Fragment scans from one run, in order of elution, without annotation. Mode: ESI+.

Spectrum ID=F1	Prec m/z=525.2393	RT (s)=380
189.044 (0.17)
209.057 (0.08)
209.118 (0.09)
210.118 (0.14)
215.057 (0.11)
269.177 (0.13)
277.090 (0.08)
279.169 (0.10)
288.195 (0.08)
331.209 (0.08)
345.317 (0.11)
367.178 (0.08)
371.044 (0.09)
385.219 (0.09)
396.141 (0.11)
401.257 (0.10)
408.890 (0.16)
429.831 (0.09)
433.190 (0.14)
436.841 (0.12)
441.724 (0.08)
446.286 (0.11)
446.957 (0.16)
454.933 (0.12)
458.841 (0.14)
466.321 (0.11)
471.241 (0.10)
472.867 (0.16)
482.261 (0.09)
506.353 (0.11)
506.824 (0.11)
508.005 (0.21)
512.025 (0.08)
522.364 (0.09)
523.488 (0.07)
525.239 (1.00)

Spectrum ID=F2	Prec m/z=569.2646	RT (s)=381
85.104 (0.11)
109.100 (0.10)
131.108 (0.10)
133.094 (0.13)
174.076 (0.13)
196.086 (0.08)
208.072 (0.06)
225.069 (0.08)
233.071 (0.12)
251.075 (0.09)
277.101 (0.12)
280.917 (0.07)
282.898 (0.10)
299.149 (0.10)
310.278 (0.07)
314.950 (0.07)
323.842 (0.13)
387.201 (0.06)
430.286 (0.07)
431.158 (0.06)
445.288 (0.07)
461.465 (0.07)
463.199 (0.08)
489.312 (0.27)
491.972 (0.06)
508.134 (0.16)
508.314 (0.09)
520.803 (0.07)
537.107 (0.11)
547.541 (0.13)
550.005 (0.07)
553.131 (0.08)
562.335 (0.12)
566.313 (0.07)
567.335 (0.11)
569.271 (1.00)

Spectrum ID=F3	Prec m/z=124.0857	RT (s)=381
123.966 (0.09)
124.038 (0.22)
124.087 (1.00)

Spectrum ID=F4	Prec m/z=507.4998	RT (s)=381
105.069 (0.47)
123.113 (0.26)
137.100 (0.17)
186.989 (0.24)
189.057 (0.18)
198.012 (0.17)
219.053 (0.29)
233.073 (0.26)
238.867 (0.18)
251.078 (0.24)
279.115 (0.22)
320.922 (0.18)
331.689 (0.30)
341.402 (0.28)
371.882 (0.22)
389.969 (0.16)
392.412 (0.33)
395.472 (0.24)
404.490 (0.23)
415.248 (0.34)
433.939 (0.19)
452.787 (0.16)
454.951 (0.22)
464.865 (0.17)
472.755 (0.28)
479.936 (0.24)
480.498 (0.22)
488.500 (0.24)
489.912 (0.19)
490.858 (0.26)
498.487 (0.38)
500.016 (0.30)
502.340 (0.20)
504.353 (0.18)
505.322 (0.24)
507.495 (1.00)

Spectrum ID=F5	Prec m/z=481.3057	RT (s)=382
87.046 (0.22)
154.078 (0.07)
191.063 (0.12)
205.142 (0.28)
295.259 (0.21)
296.790 (0.06)
300.893 (0.14)
317.973 (0.28)
337.174 (0.39)
338.936 (0.11)
356.860 (0.03)
375.867 (0.27)
384.201 (0.18)
407.823 (0.18)
420.737 (0.13)
433.172 (0.07)
433.514 (0.05)
450.662 (0.08)
460.849 (0.26)
463.248 (0.19)
478.777 (0.16)
479.344 (0.15)
481.305 (1.00)

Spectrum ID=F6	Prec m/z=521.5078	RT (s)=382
95.011 (0.15)
184.076 (0.15)
191.130 (0.09)
245.939 (0.11)
261.108 (0.11)
269.252 (0.13)
274.844 (0.09)
281.242 (0.14)
310.979 (0.09)
313.837 (0.14)
325.853 (0.13)
329.177 (0.19)
342.918 (0.12)
380.327 (0.14)
387.855 (0.13)
403.715 (0.17)
433.933 (0.15)
433.960 (0.11)
435.662 (0.17)
442.853 (0.11)
443.835 (0.08)
451.491 (0.12)
470.982 (0.13)
476.810 (0.09)
480.976 (0.13)
486.794 (0.15)
498.488 (0.94)
504.065 (0.09)
507.503 (1.00)
507.992 (0.41)
511.511 (0.14)
517.479 (0.09)
519.375 (0.08)
519.833 (0.14)

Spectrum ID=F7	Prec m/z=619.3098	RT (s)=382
102.101 (0.07)
145.020 (0.05)
221.134 (0.05)
239.091 (0.06)
241.145 (0.04)
243.118 (0.04)
269.248 (0.08)
281.238 (0.04)
283.168 (0.05)
284.270 (0.05)
309.192 (0.06)
311.213 (0.07)
327.198 (0.05)
341.863 (0.05)
362.836 (0.07)
389.087 (0.04)
390.356 (0.06)
409.170 (0.05)
411.335 (0.05)
414.776 (0.06)
418.861 (0.06)
428.170 (0.04)
428.299 (0.07)
451.227 (0.05)
458.831 (0.06)
485.819 (0.06)
499.369 (0.07)
534.647 (0.05)
539.412 (0.05)
555.767 (0.07)
570.262 (0.06)
601.516 (0.05)
616.307 (0.05)
616.413 (0.04)
617.378 (0.07)
619.310 (1.00)

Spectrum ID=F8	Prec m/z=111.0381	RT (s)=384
88.022 (0.60)
90.007 (0.68)
97.028 (1.00)
97.974 (0.10)
99.009 (0.58)
101.965 (0.13)

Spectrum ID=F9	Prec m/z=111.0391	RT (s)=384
79.022 (0.03)
87.002 (0.37)
88.024 (1.00)
96.006 (0.31)
97.029 (0.27)
103.129 (0.14)

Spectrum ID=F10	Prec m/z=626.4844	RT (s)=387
89.059 (0.28)
132.917 (0.19)
133.085 (0.21)
149.133 (0.20)
177.115 (0.25)
179.016 (0.20)
222.156 (0.15)
247.241 (0.17)
250.804 (0.15)
251.061 (0.30)
267.164 (0.30)
268.830 (0.32)
269.257 (0.39)
270.122 (0.22)
277.097 (0.17)
281.264 (0.20)
327.197 (1.00)
389.139 (0.17)
399.855 (0.17)
427.271 (0.24)
435.243 (0.25)
459.269 (0.26)
461.773 (0.21)
484.139 (0.22)
510.318 (0.30)
562.242 (0.17)
564.770 (0.17)
568.511 (0.18)
582.391 (0.28)
606.585 (0.28)
607.709 (0.33)
620.931 (0.38)
623.350 (0.20)
624.331 (0.19)
624.526 (0.17)
626.486 (0.72)

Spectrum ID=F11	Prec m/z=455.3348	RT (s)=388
95.083 (0.14)
165.172 (0.12)
255.091 (0.17)
269.036 (0.08)
269.240 (0.14)
281.065 (0.04)
314.836 (0.16)
318.973 (0.07)
325.231 (0.07)
360.863 (0.17)
368.870 (0.14)
379.337 (0.04)
381.184 (0.06)
392.444 (0.06)
398.867 (0.06)
426.256 (0.16)
427.344 (0.14)
435.211 (0.12)
453.292 (0.10)
455.335 (1.00)

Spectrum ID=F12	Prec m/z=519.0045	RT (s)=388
98.020 (0.14)
101.054 (0.15)
233.067 (0.12)
239.144 (0.14)
242.077 (0.18)
243.939 (0.11)
283.268 (0.11)
283.292 (0.11)
310.189 (0.18)
319.928 (0.11)
376.462 (0.10)
384.851 (0.10)
389.398 (0.15)
409.034 (0.14)
420.867 (0.12)
451.493 (0.11)
454.229 (0.11)
469.846 (0.13)
479.866 (0.11)
480.474 (0.20)
484.005 (0.11)
488.488 (0.12)
489.488 (0.11)
498.503 (0.28)
499.492 (0.11)
500.492 (0.15)
501.824 (0.12)
505.944 (0.15)
507.498 (1.00)
507.992 (0.10)
508.483 (0.12)
516.506 (0.10)
516.810 (0.22)
517.291 (0.22)
517.366 (0.87)
519.009 (0.18)

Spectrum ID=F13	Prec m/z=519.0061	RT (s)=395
86.053 (0.05)
89.060 (0.05)
183.951 (0.04)
237.064 (0.04)
297.240 (0.04)
308.921 (0.04)
308.994 (0.04)
321.940 (0.04)
341.926 (0.03)
367.442 (0.04)
370.217 (0.04)
371.833 (0.05)
377.892 (0.04)
387.260 (0.04)
404.482 (0.06)
430.831 (0.04)
449.811 (0.04)
451.492 (0.13)
460.497 (0.04)
462.000 (0.06)
462.969 (0.04)
482.295 (0.05)
489.481 (0.04)
492.823 (0.04)
498.495 (0.16)
498.548 (0.05)
498.656 (0.03)
505.043 (0.04)
507.493 (0.23)
508.002 (0.10)
510.980 (0.05)
515.839 (0.04)
516.345 (0.04)
516.499 (0.03)
516.791 (0.05)
517.371 (1.00)

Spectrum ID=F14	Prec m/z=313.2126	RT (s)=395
232.906 (0.04)
251.009 (0.14)
263.892 (0.24)
271.938 (0.17)
277.087 (0.27)
278.091 (0.21)
294.273 (0.17)
295.978 (0.16)
301.127 (0.18)
303.363 (0.08)
311.256 (0.07)
311.293 (0.18)
311.354 (0.05)
311.697 (0.19)
313.210 (1.00)

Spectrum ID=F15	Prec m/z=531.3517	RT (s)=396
97.098 (0.02)
110.057 (0.02)
133.089 (0.04)
155.095 (0.02)
177.118 (0.04)
240.156 (0.02)
251.084 (0.02)
283.264 (0.02)
295.218 (0.03)
324.225 (0.02)
329.874 (0.02)
343.287 (0.01)
357.844 (0.01)
359.866 (0.01)
372.694 (0.02)
397.789 (0.02)
398.858 (0.02)
398.990 (0.01)
414.096 (0.02)
419.245 (0.02)
420.232 (0.02)
429.502 (0.01)
451.502 (0.02)
458.229 (0.02)
462.011 (0.01)
473.344 (0.13)
474.352 (0.05)
498.505 (0.02)
508.000 (0.02)
515.781 (0.01)
526.310 (0.02)
526.337 (0.01)
529.349 (0.02)
531.351 (1.00)

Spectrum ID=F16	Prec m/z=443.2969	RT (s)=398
111.082 (0.01)
177.167 (0.01)
271.917 (0.01)
278.869 (0.01)
289.213 (0.01)
311.284 (0.01)
314.847 (0.01)
333.938 (0.01)
342.143 (0.01)
362.132 (0.01)
366.999 (0.01)
372.842 (0.01)
376.803 (0.01)
377.228 (0.01)
384.128 (0.02)
385.283 (0.02)
386.308 (0.01)
386.885 (0.01)
387.236 (0.01)
396.029 (0.01)
398.176 (0.01)
405.878 (0.01)
443.297 (1.00)

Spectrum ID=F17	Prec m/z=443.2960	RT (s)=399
256.168 (0.04)
259.086 (0.06)
273.262 (0.08)
283.262 (0.02)
286.960 (0.07)
314.908 (0.05)
352.874 (0.08)
371.328 (0.02)
383.195 (0.06)
385.288 (0.11)
396.848 (0.06)
400.302 (0.07)
405.204 (0.08)
407.230 (0.06)
422.015 (0.09)
426.336 (0.07)
427.852 (0.06)
436.846 (0.11)
443.295 (1.00)

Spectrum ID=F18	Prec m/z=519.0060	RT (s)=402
175.085 (0.76)
183.114 (0.41)
242.119 (0.46)
245.937 (0.51)
259.931 (0.36)
284.274 (0.75)
289.997 (0.36)
303.930 (0.43)
316.222 (0.36)
319.929 (0.29)
344.823 (0.42)
376.444 (0.48)
383.206 (0.41)
395.371 (0.33)
406.830 (0.29)
420.326 (0.42)
421.153 (0.48)
435.952 (0.33)
449.965 (0.29)
453.946 (0.49)
454.928 (0.41)
498.496 (1.00)
498.596 (0.46)
499.492 (0.41)
503.305 (0.34)
507.498 (0.76)
507.991 (0.32)
508.511 (0.31)
516.309 (0.78)
516.358 (0.33)
516.467 (0.52)
516.848 (0.47)
516.969 (0.34)
517.371 (0.61)

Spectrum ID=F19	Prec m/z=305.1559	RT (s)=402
187.031 (0.07)
230.871 (0.07)
289.035 (0.03)
305.157 (1.00)

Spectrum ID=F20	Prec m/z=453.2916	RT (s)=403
133.089 (0.21)
192.109 (0.21)
205.199 (0.20)
219.175 (0.12)
221.143 (0.15)
225.057 (0.17)
257.252 (0.13)
277.051 (0.13)
278.187 (0.27)
284.178 (0.13)
298.937 (0.07)
301.271 (0.12)
331.192 (0.17)
333.180 (0.07)
348.852 (0.17)
358.850 (0.12)
360.374 (0.17)
391.843 (0.16)
404.221 (0.28)
411.138 (0.15)
416.177 (0.10)
429.161 (0.13)
433.200 (0.27)
435.116 (0.14)
438.216 (0.13)
443.155 (0.15)
446.465 (0.21)
451.327 (0.16)
453.293 (1.00)

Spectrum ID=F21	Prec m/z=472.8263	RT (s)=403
125.099 (0.61)
133.090 (0.45)
147.099 (0.45)
179.140 (0.39)
210.113 (0.61)
227.089 (0.53)
259.215 (0.36)
262.104 (0.45)
275.145 (0.59)
283.175 (0.39)
311.175 (0.52)
320.924 (0.66)
359.884 (0.12)
360.127 (0.13)
360.358 (0.25)
365.138 (0.29)
373.221 (0.68)
373.711 (0.52)
378.874 (0.74)
391.175 (0.34)
407.864 (0.45)
415.123 (0.61)
438.039 (0.27)
438.531 (0.36)
440.208 (0.22)
456.838 (0.28)
465.821 (0.43)
466.012 (0.73)
466.832 (0.52)
471.304 (1.00)

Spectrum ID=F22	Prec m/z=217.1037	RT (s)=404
187.208 (0.14)
197.985 (0.09)
217.105 (1.00)

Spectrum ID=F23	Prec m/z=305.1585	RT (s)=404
238.107 (0.01)
274.259 (0.04)
275.967 (0.06)
303.039 (0.04)
303.188 (0.07)
305.158 (1.00)

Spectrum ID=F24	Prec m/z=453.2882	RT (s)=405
89.061 (0.76)
113.129 (0.52)
188.939 (0.08)
196.065 (0.55)
211.962 (0.63)
240.157 (0.38)
269.187 (0.59)
273.185 (0.38)
276.867 (0.70)
285.034 (0.87)
299.902 (0.45)
303.123 (0.67)
309.029 (0.56)
314.886 (0.20)
341.253 (0.47)
385.175 (0.34)
387.229 (0.43)
397.253 (0.55)
398.030 (0.57)
424.944 (0.57)
433.194 (0.70)
435.222 (0.42)
437.242 (0.48)
450.770 (0.18)
451.272 (0.47)
451.311 (1.00)

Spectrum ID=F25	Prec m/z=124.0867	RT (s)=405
123.081 (0.24)
124.038 (0.33)
124.086 (1.00)

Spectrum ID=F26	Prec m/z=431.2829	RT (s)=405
137.128 (0.11)
147.056 (0.28)
159.116 (0.20)
181.052 (0.33)
182.977 (0.04)
189.039 (0.27)
207.057 (0.41)
266.949 (0.06)
281.136 (0.21)
285.906 (0.15)
311.201 (0.26)
324.388 (0.20)
330.212 (0.19)
332.213 (0.24)
337.171 (0.27)
339.328 (0.32)
359.119 (0.06)
368.877 (0.17)
413.296 (0.21)
413.343 (0.19)
419.227 (0.15)
420.286 (0.23)
421.027 (0.33)
428.363 (0.11)
428.777 (0.33)
429.232 (0.19)
429.281 (0.29)
431.282 (1.00)

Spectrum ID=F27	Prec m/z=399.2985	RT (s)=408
148.042 (0.27)
149.020 (0.20)
177.110 (0.10)
183.115 (0.19)
191.182 (0.18)
259.870 (0.20)
283.255 (0.20)
311.292 (1.00)
312.293 (0.18)
312.908 (0.13)
314.670 (0.07)
324.282 (0.09)
339.263 (0.80)
340.267 (0.39)
341.276 (0.15)
350.330 (0.13)
356.880 (0.32)
372.833 (0.12)
395.984 (0.21)
396.885 (0.10)
399.302 (0.45)

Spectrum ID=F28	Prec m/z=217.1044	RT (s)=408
132.002 (0.13)
199.026 (0.06)
217.104 (1.00)

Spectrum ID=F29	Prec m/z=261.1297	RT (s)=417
198.904 (0.06)
238.998 (0.05)
257.770 (0.02)
261.130 (1.00)

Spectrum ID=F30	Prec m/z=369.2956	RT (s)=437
85.108 (0.03)
151.149 (0.03)
225.082 (0.03)
229.274 (0.03)
281.924 (0.02)
286.092 (0.02)
302.896 (0.03)
319.211 (0.03)
321.127 (0.02)
330.858 (0.03)
332.898 (0.02)
333.189 (0.02)
349.862 (0.02)
353.194 (0.02)
367.280 (0.08)
369.295 (1.00)

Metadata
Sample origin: Homo sapiens
Mass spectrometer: maXis
Study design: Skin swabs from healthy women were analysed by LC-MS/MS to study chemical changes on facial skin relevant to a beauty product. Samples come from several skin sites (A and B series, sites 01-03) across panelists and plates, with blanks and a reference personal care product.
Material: facial skin swab
Clinical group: healthy
Method: C18 reverse phase, ESI positive, maXis
Extract: ethanol-water 1:1
Title: Shiseido skin samples
